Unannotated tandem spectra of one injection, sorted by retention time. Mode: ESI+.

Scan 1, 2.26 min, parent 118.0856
117.9449 / 12
118.0415 / 13
118.0859 / 100

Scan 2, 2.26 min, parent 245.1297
97.9886 / 21
120.0788 / 18
185.0720 / 23
245.1285 / 100

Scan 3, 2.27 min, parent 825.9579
141.0580 / 13
157.0966 / 26
229.9244 / 11
234.2161 / 10
234.9609 / 12
236.9596 / 17
245.8966 / 12
252.9228 / 21
265.8983 / 18
270.9337 / 17
274.9298 / 18
357.9160 / 13
360.8691 / 12
388.8502 / 15
465.9503 / 13
490.2697 / 15
535.8529 / 14
629.8744 / 15
669.0753 / 11
673.9373 / 17
675.9482 / 20
677.9924 / 15
693.9294 / 15
737.6392 / 14
816.3521 / 19
822.0190 / 14
823.3632 / 15
825.9584 / 100

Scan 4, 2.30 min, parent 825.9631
161.9498 / 14
219.1098 / 12
245.8874 / 8
245.8984 / 12
245.9444 / 13
248.9230 / 9
253.1368 / 17
254.9243 / 11
263.9001 / 19
299.9323 / 12
306.8071 / 10
318.8744 / 10
337.9023 / 11
360.8872 / 10
419.9267 / 14
447.9311 / 12
483.7936 / 11
559.9371 / 10
561.9386 / 13
581.9124 / 27
618.7142 / 10
645.0554 / 8
654.9272 / 20
677.9904 / 10
680.0502 / 8
711.9912 / 10
823.4794 / 10
825.9548 / 100

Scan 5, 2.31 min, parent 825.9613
225.9261 / 11
250.0255 / 10
263.8927 / 13
266.8901 / 11
274.8504 / 14
293.9259 / 12
315.9031 / 9
330.8921 / 11
336.8742 / 12
337.9035 / 22
338.8882 / 9
339.8385 / 12
339.8849 / 9
346.0016 / 20
347.0571 / 10
399.9119 / 9
403.2269 / 11
435.9690 / 16
469.9408 / 9
471.9155 / 12
489.9005 / 9
492.7865 / 11
583.8477 / 10
584.8994 / 9
648.8358 / 9
695.9544 / 9
822.0048 / 8
825.9637 / 100

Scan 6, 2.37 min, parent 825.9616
158.0275 / 8
216.8775 / 8
233.0695 / 11
245.8985 / 28
258.8583 / 9
299.9258 / 8
330.8744 / 10
337.8889 / 9
341.2218 / 8
357.9005 / 9
414.7656 / 7
422.8351 / 8
427.0903 / 8
455.1872 / 14
467.9288 / 14
468.9151 / 10
518.0652 / 10
522.9639 / 10
559.9056 / 9
563.2859 / 7
581.9438 / 8
582.8789 / 8
694.8956 / 7
695.9057 / 13
695.9568 / 9
790.9741 / 7
822.0084 / 9
825.9709 / 100

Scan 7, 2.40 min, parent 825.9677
228.9103 / 27
229.8980 / 30
230.8686 / 13
233.1211 / 19
246.9020 / 20
247.8874 / 15
265.8997 / 18
301.0763 / 26
329.0588 / 20
354.7948 / 26
357.9100 / 24
377.9111 / 13
447.9193 / 16
451.9456 / 16
454.8857 / 17
469.8846 / 20
476.9166 / 16
542.1557 / 19
545.9260 / 14
558.9446 / 19
561.0507 / 13
569.9750 / 15
611.0550 / 18
632.9467 / 14
693.9181 / 26
695.9407 / 24
822.0248 / 14
825.9784 / 100

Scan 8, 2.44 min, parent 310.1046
108.0239 / 17
182.0614 / 20
195.0708 / 11
210.0497 / 7
210.0900 / 23
237.0930 / 15
238.0826 / 73
239.0939 / 7
240.0871 / 9
282.0675 / 29
283.0851 / 20
310.1023 / 100

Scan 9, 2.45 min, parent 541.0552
156.0106 / 17
271.0297 / 100
272.0311 / 10
273.0258 / 8

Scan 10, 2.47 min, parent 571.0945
292.9695 / 3
293.0065 / 19
294.0105 / 3
301.0713 / 100
302.0785 / 19
303.0668 / 5

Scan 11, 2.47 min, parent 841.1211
226.0200 / 2
271.0237 / 2
293.0118 / 52
294.0163 / 6
295.0038 / 3
301.0717 / 100
302.0754 / 11
303.0325 / 2
303.0704 / 8
563.0303 / 5
571.1002 / 13
572.0905 / 4

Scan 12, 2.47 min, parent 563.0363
271.9839 / 2
283.1601 / 3
292.9393 / 3
292.9671 / 4
293.0107 / 100
294.0086 / 11
294.9842 / 4
295.0091 / 13
308.9718 / 2
311.0244 / 5
311.9920 / 2
313.0092 / 2
334.0461 / 4
425.9002 / 2

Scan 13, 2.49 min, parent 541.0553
150.9624 / 25
223.8967 / 21
232.0355 / 10
245.1202 / 18
247.9407 / 4
257.9663 / 4
270.1344 / 12
270.9935 / 12
271.0310 / 100
273.0365 / 29
285.0442 / 11
299.9776 / 11
327.9409 / 6
331.1084 / 8
346.9419 / 11
368.4279 / 18
372.9357 / 6
415.9053 / 19
454.9384 / 33
475.9810 / 8
483.2129 / 13
489.9004 / 11
498.4772 / 14
507.4780 / 15

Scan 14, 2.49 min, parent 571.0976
233.0810 / 26
270.8944 / 19
293.0066 / 31
293.1843 / 22
295.1949 / 15
301.0776 / 100
302.0716 / 53
302.1926 / 4
303.0740 / 28
326.0584 / 12
361.0642 / 13
555.1025 / 13

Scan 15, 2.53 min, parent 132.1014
86.0880 / 31
118.9793 / 12
132.1003 / 100

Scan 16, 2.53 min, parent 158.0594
106.9874 / 21
113.0594 / 28
125.0050 / 20
158.0579 / 100

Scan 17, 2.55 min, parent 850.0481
177.9845 / 7
227.9224 / 6
234.1224 / 4
245.9335 / 7
266.8893 / 4
300.9098 / 5
307.9616 / 4
319.9246 / 8
320.9052 / 5
339.9249 / 5
369.9528 / 6
413.8731 / 4
429.9235 / 4
466.0049 / 7
512.8578 / 4
524.9819 / 5
543.9818 / 5
557.7137 / 4
563.1833 / 5
576.9355 / 4
669.1214 / 5
675.9867 / 11
676.9352 / 4
806.3677 / 5
807.9977 / 100
808.9881 / 10
809.9913 / 5
850.0551 / 44

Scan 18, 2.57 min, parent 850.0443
227.0658 / 8
227.9220 / 12
228.9094 / 7
231.1283 / 6
235.9812 / 8
248.9135 / 8
297.9698 / 7
299.9450 / 9
319.9400 / 8
347.9856 / 9
358.9309 / 7
380.3305 / 7
389.9968 / 8
411.9287 / 14
441.9729 / 7
471.9524 / 13
523.8146 / 7
523.9722 / 7
543.9504 / 15
563.9694 / 13
675.9851 / 22
769.4929 / 8
786.6593 / 9
807.9172 / 16
808.0039 / 100
809.0129 / 22
809.9995 / 8
850.0532 / 71

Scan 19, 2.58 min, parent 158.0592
93.0750 / 15
125.0076 / 18
152.9952 / 12
158.0596 / 100

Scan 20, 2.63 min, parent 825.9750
230.1189 / 10
233.1222 / 20
239.0419 / 7
260.9983 / 9
263.8963 / 12
264.8661 / 12
265.9103 / 10
321.9372 / 9
343.9105 / 13
345.0898 / 8
357.9062 / 15
358.8998 / 9
404.9249 / 8
418.9555 / 7
439.0518 / 8
448.9664 / 8
449.9156 / 13
469.9454 / 9
471.9162 / 6
525.9471 / 9
566.0738 / 7
579.9156 / 10
581.9451 / 7
582.9607 / 10
616.1526 / 8
651.6583 / 9
667.5478 / 8
825.9678 / 100

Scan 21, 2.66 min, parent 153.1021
123.0956 / 55
135.0560 / 51
135.0897 / 100

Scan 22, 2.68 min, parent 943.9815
234.1263 / 100
235.0689 / 44
238.1060 / 76
245.1227 / 76
305.0251 / 22
316.8097 / 78
333.9261 / 46
361.9423 / 54
365.8462 / 60
366.8409 / 59
388.8522 / 98
424.4815 / 59
428.9156 / 57
445.0206 / 59
505.8463 / 68
518.8362 / 29
634.8911 / 59
646.0205 / 38
703.8167 / 46
704.9654 / 48
710.9353 / 60
767.9900 / 36
777.7119 / 21
800.7603 / 56
840.7655 / 54
935.0140 / 52
942.1721 / 48

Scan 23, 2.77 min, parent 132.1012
86.0986 / 65
132.1024 / 100

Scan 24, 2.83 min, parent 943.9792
184.0673 / 87
233.1311 / 94
264.7896 / 45
284.9477 / 100
388.0514 / 64
419.8885 / 52
446.7896 / 28
482.9189 / 52
518.9700 / 54
532.3214 / 46
536.9971 / 43
546.8481 / 39
558.1192 / 63
561.1573 / 55
587.8503 / 39
666.7791 / 63
706.7360 / 55
742.7685 / 52
751.0681 / 28
818.7702 / 39
833.1232 / 40
844.3976 / 79
862.6518 / 61
885.9153 / 49
901.9987 / 25

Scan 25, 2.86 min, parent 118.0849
118.0860 / 100
118.1219 / 11

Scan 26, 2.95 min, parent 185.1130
84.9611 / 9
86.0967 / 13
126.9561 / 7
127.0933 / 12
139.0541 / 10
145.1055 / 12
149.9701 / 10
160.9552 / 12
161.9622 / 9
163.1139 / 16
179.9868 / 2
185.1147 / 100

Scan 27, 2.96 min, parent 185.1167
115.9612 / 11
143.9935 / 8
157.1295 / 14
163.1232 / 9
165.1184 / 8
185.1155 / 100

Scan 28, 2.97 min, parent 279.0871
105.0333 / 4
156.0097 / 14
160.1176 / 16
162.0077 / 14
201.0480 / 13
205.0826 / 11
219.1170 / 11
279.0894 / 100

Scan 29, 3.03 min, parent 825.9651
219.1148 / 8
227.9039 / 13
234.1255 / 9
248.9168 / 9
259.8411 / 10
263.9029 / 11
264.8963 / 7
268.8773 / 10
292.9016 / 7
337.8992 / 8
449.8960 / 10
467.9250 / 12
471.9139 / 8
479.0175 / 8
483.8183 / 8
490.9443 / 11
569.1269 / 10
581.2776 / 7
581.8469 / 9
581.8863 / 17
581.9344 / 7
611.9409 / 7
633.1575 / 7
693.6512 / 9
695.8766 / 7
696.9082 / 7
823.0436 / 7
825.9694 / 100

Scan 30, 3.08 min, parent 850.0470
185.9403 / 7
196.9612 / 6
217.9411 / 6
219.0960 / 6
230.1185 / 9
236.9615 / 9
249.9029 / 6
290.9253 / 7
291.9427 / 7
299.9379 / 8
319.9267 / 11
439.9996 / 8
476.8492 / 6
523.9779 / 9
543.9383 / 11
563.9618 / 7
564.9711 / 6
592.0106 / 6
598.8875 / 8
635.9612 / 7
655.9768 / 11
675.9886 / 7
807.8231 / 9
807.8965 / 10
807.9904 / 100
809.0060 / 21
810.0251 / 6
850.0508 / 58

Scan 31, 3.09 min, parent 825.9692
165.0641 / 10
167.9427 / 13
228.9026 / 9
245.9041 / 18
251.0921 / 9
257.9462 / 14
275.9025 / 24
278.8486 / 11
293.0023 / 13
372.7632 / 9
383.8680 / 12
393.9216 / 16
447.0821 / 15
469.9503 / 6
473.1822 / 6
519.7831 / 10
522.1388 / 14
539.0582 / 9
553.9135 / 8
561.9332 / 11
568.7751 / 12
659.0027 / 11
693.9579 / 15
701.6322 / 6
782.8035 / 9
817.0257 / 9
822.9473 / 12
825.9685 / 100

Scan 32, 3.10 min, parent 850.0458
174.0053 / 7
184.9682 / 7
197.0800 / 6
226.8935 / 6
236.9580 / 4
271.9380 / 4
274.9730 / 4
275.9253 / 6
284.8904 / 7
354.8926 / 5
391.9394 / 6
415.8777 / 6
431.9488 / 5
460.9580 / 5
543.9320 / 6
543.9789 / 5
563.9147 / 6
563.9843 / 6
635.0279 / 5
675.9124 / 5
675.9832 / 11
787.9709 / 5
789.8297 / 5
808.0062 / 100
808.9905 / 13
809.0172 / 16
846.7213 / 6
850.0464 / 34

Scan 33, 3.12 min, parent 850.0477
175.9937 / 7
177.0536 / 4
227.9224 / 5
254.9802 / 5
258.0620 / 5
260.8534 / 6
267.1165 / 7
287.9802 / 6
319.0931 / 5
339.8605 / 5
348.9737 / 5
359.9391 / 7
368.9793 / 5
398.0287 / 5
411.9504 / 8
450.1902 / 8
543.9775 / 9
612.7501 / 5
655.9786 / 7
656.9975 / 5
675.3597 / 5
675.9315 / 8
675.9904 / 6
696.0131 / 5
807.8719 / 8
808.0048 / 100
808.9958 / 28
850.0573 / 34

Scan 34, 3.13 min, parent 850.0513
164.9539 / 5
221.9477 / 6
228.9174 / 7
245.9350 / 5
246.9139 / 6
258.1182 / 6
320.9300 / 5
327.9881 / 5
339.2294 / 8
363.1691 / 5
391.9066 / 5
431.9446 / 7
472.9359 / 6
524.9824 / 9
543.9498 / 9
561.9833 / 5
584.9617 / 5
636.9764 / 7
675.9373 / 9
675.9803 / 11
693.9559 / 8
789.9945 / 6
807.8267 / 6
808.0015 / 100
808.4938 / 5
808.9710 / 10
809.0107 / 15
850.0461 / 48

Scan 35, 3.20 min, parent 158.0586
157.0510 / 10
157.1163 / 10
158.0597 / 100
158.0829 / 32
158.1238 / 14

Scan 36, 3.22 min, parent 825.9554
219.1016 / 100
238.8408 / 44
239.0763 / 72
239.9550 / 77
243.8866 / 41
245.8727 / 72
245.8925 / 67
272.9601 / 93
356.2349 / 62
357.1458 / 39
357.9082 / 51
430.6703 / 72
434.2255 / 74
437.0670 / 84
447.8743 / 57
448.0325 / 66
452.8983 / 85
551.2637 / 77
560.7706 / 43
581.9304 / 87
582.9239 / 39
693.8203 / 74
694.9021 / 52
695.9359 / 64
699.9684 / 43
787.3622 / 46
824.0242 / 51
824.4368 / 97

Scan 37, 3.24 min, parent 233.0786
134.0317 / 14
157.0940 / 18
210.9474 / 16
226.9821 / 16
229.0269 / 10
233.0770 / 100

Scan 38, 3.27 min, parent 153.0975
84.9445 / 6
110.9864 / 16
131.9730 / 16
153.0993 / 100

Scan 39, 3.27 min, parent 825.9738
167.9064 / 13
233.1170 / 11
245.9053 / 15
247.8810 / 21
251.9423 / 18
258.9505 / 20
266.8789 / 17
284.8745 / 12
309.0067 / 22
359.9115 / 12
363.8825 / 16
364.9903 / 17
380.8792 / 20
384.7505 / 15
403.1362 / 12
415.1432 / 17
450.7962 / 14
450.9302 / 12
496.9198 / 10
567.1631 / 11
581.8184 / 28
581.9284 / 16
581.9678 / 13
617.9081 / 17
731.9974 / 11
783.9185 / 13
822.9916 / 17
825.9705 / 100

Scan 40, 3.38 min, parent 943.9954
219.1092 / 13
233.1167 / 17
445.9466 / 11
462.8883 / 8
538.9097 / 6
549.4599 / 4
549.4951 / 7
551.0038 / 3
624.7057 / 4
624.7396 / 4
661.0225 / 7
710.2745 / 4
714.7276 / 4
715.6652 / 2
730.8584 / 11
744.8660 / 12
771.9229 / 4
816.3318 / 5
849.7560 / 4
868.7366 / 8
943.9935 / 100

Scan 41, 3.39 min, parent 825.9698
171.9484 / 15
219.0878 / 20
219.1130 / 13
229.9226 / 21
241.9446 / 19
245.8935 / 21
257.9011 / 18
300.9370 / 14
301.9154 / 23
315.8959 / 26
318.0690 / 18
322.9164 / 15
337.9004 / 20
384.9472 / 13
437.0856 / 13
446.7070 / 20
451.9489 / 12
538.9446 / 17
565.9782 / 21
617.1582 / 13
627.1203 / 21
693.9376 / 38
695.9667 / 15
762.8914 / 14
790.0298 / 19
790.9836 / 14
822.0277 / 18
825.9671 / 100

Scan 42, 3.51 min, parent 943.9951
219.1019 / 5
223.1052 / 13
255.9689 / 8
291.0789 / 12
339.0662 / 9
342.9552 / 16
360.1169 / 7
367.8856 / 14
370.9827 / 9
409.1969 / 7
428.7372 / 13
429.2434 / 10
437.2829 / 14
441.2457 / 20
467.0512 / 15
520.7948 / 5
539.8458 / 12
566.7918 / 10
602.8719 / 7
612.0056 / 6
631.3274 / 10
711.9365 / 7
737.1548 / 11
789.9934 / 9
872.9694 / 9
887.8834 / 13
929.3162 / 4
943.9828 / 100

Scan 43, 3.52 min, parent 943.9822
181.0943 / 6
199.1090 / 11
211.0312 / 12
219.0879 / 11
233.1164 / 13
251.0776 / 11
284.1080 / 8
364.8883 / 13
422.2445 / 9
423.3221 / 9
445.8699 / 7
470.7401 / 7
474.0374 / 9
474.9066 / 9
501.9222 / 11
507.7341 / 9
518.8742 / 11
524.8924 / 10
527.9761 / 9
536.6799 / 8
564.7711 / 5
636.7971 / 8
646.6742 / 7
700.5504 / 10
704.5844 / 7
780.7968 / 7
924.8913 / 7
943.9887 / 100

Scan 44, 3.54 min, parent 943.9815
220.1168 / 61
225.1218 / 41
233.1259 / 100
263.1180 / 82
320.9256 / 65
333.0653 / 52
394.2440 / 91
402.7542 / 61
415.2228 / 48
447.9673 / 42
488.9010 / 50
518.0084 / 73
642.8373 / 58
672.8113 / 53
775.8015 / 82
802.4887 / 35
829.3607 / 35
835.5144 / 67
893.3649 / 41
900.2685 / 61

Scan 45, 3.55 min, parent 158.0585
123.1089 / 5
133.9565 / 10
148.0712 / 14
158.0619 / 100

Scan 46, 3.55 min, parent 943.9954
186.0885 / 12
239.0960 / 15
287.1400 / 21
378.9483 / 8
384.9836 / 16
407.9949 / 11
429.2617 / 14
490.8559 / 9
580.8193 / 11
652.0349 / 13
672.9315 / 10
725.7869 / 15
729.8488 / 12
744.0546 / 8
749.5807 / 7
758.9088 / 10
772.6485 / 3
820.0040 / 8
843.7833 / 13
893.1537 / 5
943.9989 / 100

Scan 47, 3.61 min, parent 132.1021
86.0994 / 81
113.9667 / 25
119.8962 / 19
132.0998 / 100

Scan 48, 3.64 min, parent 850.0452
175.9901 / 11
248.8760 / 8
254.9590 / 7
286.1802 / 6
287.9630 / 7
299.9261 / 16
307.7908 / 6
319.9330 / 13
357.9282 / 8
399.8490 / 6
411.9355 / 8
429.2747 / 10
433.9397 / 7
448.9861 / 7
453.5182 / 7
479.9459 / 7
501.9305 / 7
511.8148 / 9
563.9622 / 7
610.0090 / 9
658.9603 / 7
675.9753 / 11
807.7466 / 7
807.8373 / 7
807.9987 / 100
808.1085 / 6
809.0024 / 33
850.0546 / 48

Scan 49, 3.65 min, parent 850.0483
175.9855 / 7
217.9608 / 5
222.1326 / 6
250.9165 / 7
319.9340 / 7
391.9589 / 5
397.1773 / 5
422.9278 / 4
429.2417 / 5
471.2032 / 7
471.9717 / 6
523.9421 / 5
539.0577 / 5
592.0252 / 7
655.9477 / 6
675.9662 / 12
676.9847 / 8
678.9105 / 5
693.9896 / 5
696.0204 / 10
789.8707 / 5
807.8093 / 5
807.8840 / 8
808.0037 / 100
808.8350 / 6
808.9936 / 28
809.0477 / 10
850.0462 / 36

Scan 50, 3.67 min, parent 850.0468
212.9108 / 5
228.9051 / 6
232.9186 / 9
233.0795 / 11
236.9303 / 6
236.9662 / 9
244.9030 / 6
256.9630 / 7
276.9671 / 5
359.9472 / 10
360.9305 / 7
391.9385 / 5
402.9393 / 7
457.7474 / 5
471.9548 / 6
521.2511 / 5
543.9771 / 5
563.9572 / 5
655.9637 / 14
675.9615 / 12
676.9869 / 7
794.7847 / 5
807.8555 / 5
807.9146 / 11
807.9904 / 100
808.9982 / 15
809.0629 / 7
850.0385 / 44

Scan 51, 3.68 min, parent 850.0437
136.0588 / 5
225.9308 / 5
233.0769 / 5
237.9523 / 12
288.0141 / 8
329.9741 / 11
339.9157 / 6
357.9529 / 5
360.7505 / 6
360.9333 / 5
388.9240 / 6
418.8852 / 7
451.9521 / 6
471.9422 / 6
525.1132 / 8
543.9598 / 8
544.9834 / 6
563.9477 / 13
675.9666 / 12
676.7769 / 5
790.0057 / 6
807.8126 / 5
808.0039 / 100
808.8398 / 10
808.9088 / 11
809.0102 / 20
810.0018 / 5
850.0533 / 20

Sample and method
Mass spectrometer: maXis
Preparation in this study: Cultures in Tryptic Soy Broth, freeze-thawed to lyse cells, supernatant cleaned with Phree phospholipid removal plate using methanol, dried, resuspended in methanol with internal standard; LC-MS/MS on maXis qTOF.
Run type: pooled QC
Study: Staphylococcus healthy skin isolates
